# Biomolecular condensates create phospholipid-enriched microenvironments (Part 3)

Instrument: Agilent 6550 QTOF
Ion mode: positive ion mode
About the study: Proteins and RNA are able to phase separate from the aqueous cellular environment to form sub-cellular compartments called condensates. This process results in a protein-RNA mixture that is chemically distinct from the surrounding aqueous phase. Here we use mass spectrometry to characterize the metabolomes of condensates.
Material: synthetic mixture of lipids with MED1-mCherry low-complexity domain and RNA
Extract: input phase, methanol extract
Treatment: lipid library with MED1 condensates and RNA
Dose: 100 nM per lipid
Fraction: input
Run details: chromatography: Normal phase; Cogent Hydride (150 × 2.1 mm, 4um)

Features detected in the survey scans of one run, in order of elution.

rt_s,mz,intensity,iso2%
145,730.568,1.0e4,-
145,334.311,9.7e3,-
145,320.297,8.4e3,-
145,745.586,7.7e3,-
145,362.342,6.9e3,-
145,388.353,5.9e3,-
145,175.072,5.7e3,-
146,424.451,4.3e4,-
146,208.134,3.6e4,-
146,360.363,3.0e4,-
146,318.280,2.4e4,-
146,332.293,2.0e4,-
146,526.443,1.6e4,-
146,292.265,1.5e4,-
146,552.463,1.4e4,-
146,556.454,1.4e4,-
146,348.290,1.3e4,-
146,319.307,1.1e4,-
146,330.312,9.9e3,-
146,361.356,9.2e3,-
146,582.474,8.5e3,-
146,348.325,8.3e3,-
146,554.476,7.9e3,-
146,351.326,7.5e3,-
146,412.414,7.1e3,-
146,397.362,7.0e3,-
146,718.557,6.1e3,-
147,298.346,4.4e4,-
147,320.258,2.2e4,-
147,264.233,2.2e4,-
147,483.379,1.7e4,-
147,206.155,1.5e4,-
147,306.279,1.3e4,-
147,302.283,1.2e4,-
147,206.103,1.2e4,-
147,376.339,1.1e4,-
147,354.373,1.1e4,-
147,394.404,1.1e4,-
147,284.204,1.0e4,-
147,329.261,9.3e3,-
147,398.398,9.0e3,-
147,343.276,9.0e3,-
147,318.086,8.7e3,-
147,355.243,6.3e3,-
148,290.249,3.4e4,-
148,298.310,3.3e4,-
148,304.264,3.1e4,-
148,306.243,2.6e4,-
148,288.266,1.9e4,-
148,278.249,1.7e4,-
148,326.342,1.6e4,-
148,227.169,1.5e4,-
148,342.334,1.3e4,-
148,342.225,1.1e4,-
148,356.351,1.0e4,-
148,221.173,1.0e4,-
148,308.291,9.6e3,-
148,384.382,8.4e3,-
148,354.337,7.4e3,-
148,704.540,7.3e3,-
148,367.323,6.5e3,-
149,270.279,3.8e4,-
149,948.719,3.6e4,-
149,236.201,3.4e4,-
149,260.237,2.1e4,-
149,848.630,1.9e4,-
149,359.315,1.8e4,-
149,232.205,1.7e4,-
149,247.170,1.7e4,-
149,331.284,1.6e4,-
149,274.253,1.2e4,-
149,218.190,1.1e4,-
149,135.010,1.1e4,-
149,191.106,1.0e4,-
149,328.319,1.0e4,-
149,326.305,9.6e3,-
149,298.250,9.2e3,-
149,300.255,8.7e3,-
149,314.302,8.3e3,-
150,271.060,4.0e4,-
150,276.232,4.0e4,-
150,117.048,3.7e4,-
150,250.216,3.5e4,-
150,222.186,2.8e4,-
150,291.266,2.4e4,-
150,263.236,2.1e4,-
150,250.252,2.1e4,-
150,282.279,1.9e4,-
150,817.644,1.7e4,-
150,252.237,1.6e4,-
150,372.346,1.6e4,-
150,224.129,1.5e4,-
150,298.276,1.4e4,-
150,280.264,1.3e4,-
150,270.219,1.3e4,-
150,286.272,9.2e3,-
150,246.176,8.4e3,-
150,274.205,6.8e3,-
150,261.163,6.6e3,-
150,400.344,6.2e3,-
151,258.242,4.5e4,-
151,264.196,4.5e4,-
151,163.075,4.2e4,-
151,416.374,3.5e4,-
151,233.191,3.3e4,-
151,414.358,2.9e4,-
151,194.155,2.8e4,-
151,267.184,2.5e4,-
151,272.256,1.9e4,-
151,364.073,1.7e4,-
151,354.054,1.4e4,-
151,254.248,1.3e4,-
151,270.244,1.3e4,-
151,204.175,1.2e4,-
151,248.165,1.0e4,-
151,358.330,9.9e3,-
151,325.312,8.6e3,-
151,835.619,8.6e3,-
152,238.180,3.1e4,-
152,388.342,3.0e4,-
152,250.180,2.9e4,-
152,166.122,2.5e4,-
152,182.067,2.1e4,-
152,214.216,1.9e4,-
152,180.138,1.8e4,-
152,154.017,1.2e4,-
152,228.168,1.0e4,-
152,298.203,7.1e3,-
153,210.186,3.4e4,-
153,248.201,3.4e4,-
153,193.161,3.3e4,-
153,230.248,3.0e4,-
153,222.148,2.7e4,-
153,198.128,2.6e4,-
153,231.185,2.5e4,-
153,232.155,1.4e4,-
153,210.150,9.0e3,-
153,190.159,8.2e3,-
154,164.143,5.1e4,-
154,242.176,4.1e4,-
154,168.999,4.0e4,-
154,236.165,3.7e4,-
154,834.616,1.8e4,-
154,218.115,1.4e4,-
154,254.088,1.4e4,-
154,176.056,1.0e4,-
154,789.606,7.8e3,-
155,153.091,3.6e4,-
155,234.186,2.9e4,-
155,152.107,2.7e4,-
155,500.039,2.4e4,-
155,258.151,1.9e4,-
155,157.170,1.9e4,-
155,194.066,1.1e4,-
155,87.026,1.1e4,-
155,380.069,1.1e4,-
155,187.010,9.9e3,-
156,150.127,4.3e4,-
156,199.177,1.8e4,-
156,709.094,1.4e4,-
157,185.164,3.7e4,-
158,125.107,5.3e4,-
158,521.164,4.7e4,-
158,323.109,2.8e4,-
158,250.144,2.1e4,-
158,234.149,1.9e4,-
158,270.172,1.2e4,-
158,543.145,1.1e4,-
159,136.112,4.7e4,-
159,138.091,4.4e4,-
159,276.195,4.1e4,-
159,502.193,3.7e4,-
159,561.091,2.8e4,-
159,478.098,2.6e4,-
159,184.132,1.5e4,-
159,920.688,1.3e4,-
159,507.148,9.5e3,-
160,116.107,2.5e4,-
160,134.081,2.2e4,-
160,281.247,1.4e4,-
161,317.056,5.0e4,-
161,196.133,4.8e4,-
161,125.071,4.3e4,-
161,766.133,3.6e4,-
161,151.097,3.0e4,-
161,327.289,1.6e4,-
162,149.009,4.7e4,-
162,299.162,4.1e4,-
162,331.054,4.0e4,-
164,283.225,2.1e4,-
165,129.066,4.2e4,-
165,143.082,2.8e4,-
167,860.667,4.6e4,-
167,144.066,2.8e4,-
167,192.087,2.8e4,-
167,227.165,2.3e4,-
167,279.164,2.1e4,-
168,277.253,2.7e4,-
168,227.201,2.5e4,-
168,213.186,2.3e4,-
